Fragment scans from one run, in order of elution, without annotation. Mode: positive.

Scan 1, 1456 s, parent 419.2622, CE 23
83.1141:18.1%
86.9838:17.2%
202.0779:100.0%
227.1403:22.4%
228.9662:22.6%
257.8481:19.2%

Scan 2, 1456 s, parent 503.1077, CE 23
121.0477:17.9%
149.0449:21.5%
182.8362:17.8%
202.0777:100.0%
212.2116:21.4%
281.0525:27.3%
299.0615:65.0%
311.6770:19.3%
415.0353:48.1%

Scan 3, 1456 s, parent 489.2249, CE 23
57.0846:5.5%
77.0038:4.8%
93.0877:6.1%
104.0241:5.1%
121.9904:5.7%
154.1521:5.4%
190.8972:5.1%
202.0773:35.0%
227.2659:5.1%
369.2068:5.7%
489.2246:100.0%

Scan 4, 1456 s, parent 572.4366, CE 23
66.0511:13.7%
67.8854:13.4%
84.0772:15.9%
124.9686:13.8%
202.0779:100.0%
228.9604:24.0%
228.9724:18.4%
236.9554:16.8%
299.7124:14.1%

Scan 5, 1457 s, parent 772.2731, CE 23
81.0664:16.6%
96.9618:17.2%
102.1349:20.4%
117.0131:19.9%
157.9841:19.1%
202.0775:100.0%
531.4151:17.3%
770.6569:19.6%

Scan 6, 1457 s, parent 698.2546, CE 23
91.9930:86.1%
265.2850:93.0%
287.2105:100.0%
453.2292:95.5%

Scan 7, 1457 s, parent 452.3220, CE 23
59.9728:92.9%
69.0854:95.9%
106.9558:100.0%
152.1425:77.1%
168.0189:88.0%
206.7800:85.4%
376.4462:99.5%
417.0170:86.1%

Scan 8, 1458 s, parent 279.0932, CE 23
228.9697:5.1%
230.0121:4.7%
253.1130:4.5%
279.0930:100.0%

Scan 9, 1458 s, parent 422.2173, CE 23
82.0851:100.0%
135.9338:91.7%
228.9705:86.5%
258.0764:97.8%
294.3289:79.5%
295.6770:76.2%

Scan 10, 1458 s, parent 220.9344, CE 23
75.9673:17.8%
90.9767:100.0%
182.1682:17.7%

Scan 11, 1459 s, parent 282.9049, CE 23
61.9685:20.6%
90.0582:22.2%
99.0536:22.2%
99.8919:21.3%
110.9670:19.4%
187.1441:25.3%
228.9661:100.0%
261.1667:19.8%
277.2275:22.2%

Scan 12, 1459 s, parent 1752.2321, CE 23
152.0784:53.3%
153.0301:57.7%
228.9612:100.0%
321.5193:51.9%
336.7610:64.1%
727.5897:61.4%
1101.3510:56.8%

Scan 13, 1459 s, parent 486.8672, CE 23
62.4942:71.5%
136.6546:100.0%
160.7224:71.4%
228.9701:91.4%
272.2058:71.5%
301.5502:70.9%
395.1771:73.8%

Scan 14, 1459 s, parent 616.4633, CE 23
77.0097:23.7%
114.9497:20.3%
228.9658:100.0%
262.3058:20.1%
332.7162:20.4%
334.1562:21.3%
377.0159:20.0%
427.2217:22.7%
511.9029:22.7%

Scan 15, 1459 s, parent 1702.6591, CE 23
156.8943:87.4%
161.3205:96.4%
225.7638:85.3%
475.3945:96.1%
515.6527:100.0%
529.8719:91.8%
1570.8831:93.3%

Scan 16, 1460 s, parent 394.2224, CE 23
76.0595:66.4%
136.0825:56.1%
150.9883:67.2%
161.0188:60.9%
187.7912:58.4%
228.9675:100.0%

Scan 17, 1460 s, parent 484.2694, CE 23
89.9566:39.0%
154.1600:39.7%
171.9850:42.7%
202.0892:75.0%
272.0576:41.2%
343.8758:40.1%
350.4020:45.0%
484.2741:100.0%

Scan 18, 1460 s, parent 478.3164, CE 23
92.9054:87.6%
121.0997:100.0%
166.0065:88.0%
474.2995:93.4%

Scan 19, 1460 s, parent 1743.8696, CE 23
202.0892:100.0%
388.6592:63.2%
460.2318:50.0%
521.2997:51.4%
565.5152:57.2%
652.5060:53.7%
1018.2688:49.6%
1607.2234:56.1%

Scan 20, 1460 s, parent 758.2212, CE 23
80.9482:5.3%
149.0449:8.1%
167.0559:8.2%
202.0892:8.2%
221.0850:17.8%
225.0436:9.7%
228.9646:7.7%
239.0948:13.4%
281.0507:33.5%
295.1041:8.2%
299.0616:100.0%
341.0179:7.6%
355.0695:33.5%
359.0286:35.8%
415.0365:36.9%
429.0887:53.2%
503.1061:50.3%
724.7096:6.4%

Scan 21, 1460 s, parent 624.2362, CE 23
140.8451:99.3%
287.3070:100.0%
445.3191:99.2%
489.5711:96.8%

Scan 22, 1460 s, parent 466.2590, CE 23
67.0187:74.7%
84.9630:100.0%
248.8902:73.6%
280.8906:68.8%
289.7838:68.9%
320.2862:84.7%
330.8993:71.1%

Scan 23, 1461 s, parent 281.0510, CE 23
60.0738:56.9%
107.0801:52.5%
119.9504:57.0%
129.9275:61.1%
281.0510:100.0%

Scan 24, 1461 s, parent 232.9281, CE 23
51.0814:53.7%
103.1041:49.3%
117.0979:57.5%
202.0892:100.0%
214.9185:63.9%

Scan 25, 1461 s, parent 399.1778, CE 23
147.1849:2.1%
286.7469:2.3%
399.1774:100.0%

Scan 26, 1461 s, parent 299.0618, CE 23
87.0539:56.0%
118.0857:61.8%
207.8118:51.4%
225.1283:100.0%
276.9392:55.7%
299.0635:81.6%

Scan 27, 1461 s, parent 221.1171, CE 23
51.7579:5.2%
75.8548:5.2%
90.9768:30.2%
97.9179:5.5%
112.4691:4.9%
124.1844:5.3%
169.4715:5.2%
221.1172:100.0%

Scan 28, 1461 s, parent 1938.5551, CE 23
158.9163:53.8%
202.0891:87.0%
228.9652:100.0%
242.7518:52.9%
381.7205:56.3%
420.9647:53.5%
431.4843:62.0%
600.5474:53.8%
658.1160:55.5%
949.9066:63.9%
1323.6707:55.5%
1331.2644:64.4%

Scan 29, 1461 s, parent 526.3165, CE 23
88.9782:49.7%
182.1821:48.0%
202.0894:100.0%
203.0702:46.9%
220.9067:47.8%
324.9632:48.2%

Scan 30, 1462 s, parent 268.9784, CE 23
54.0095:45.8%
85.0005:47.1%
100.0116:48.8%
105.8778:56.2%
133.0400:46.2%
137.1322:45.2%
202.0894:100.0%

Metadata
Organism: Homo sapiens
Mass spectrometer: Thermo Orbitrap Exploris 240
Preparation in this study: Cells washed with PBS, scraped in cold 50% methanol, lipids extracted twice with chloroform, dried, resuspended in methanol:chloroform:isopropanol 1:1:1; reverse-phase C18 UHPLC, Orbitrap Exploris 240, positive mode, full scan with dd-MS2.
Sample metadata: material: cultured fibroblast cells; treatment: mock infection; time: 48 hours post infection; strain: HFF-hTERT fibroblasts; chromatography: Reversed phase; Phenomenex Kinetex C18 (100 x 2.1mm,2.6um)
Title: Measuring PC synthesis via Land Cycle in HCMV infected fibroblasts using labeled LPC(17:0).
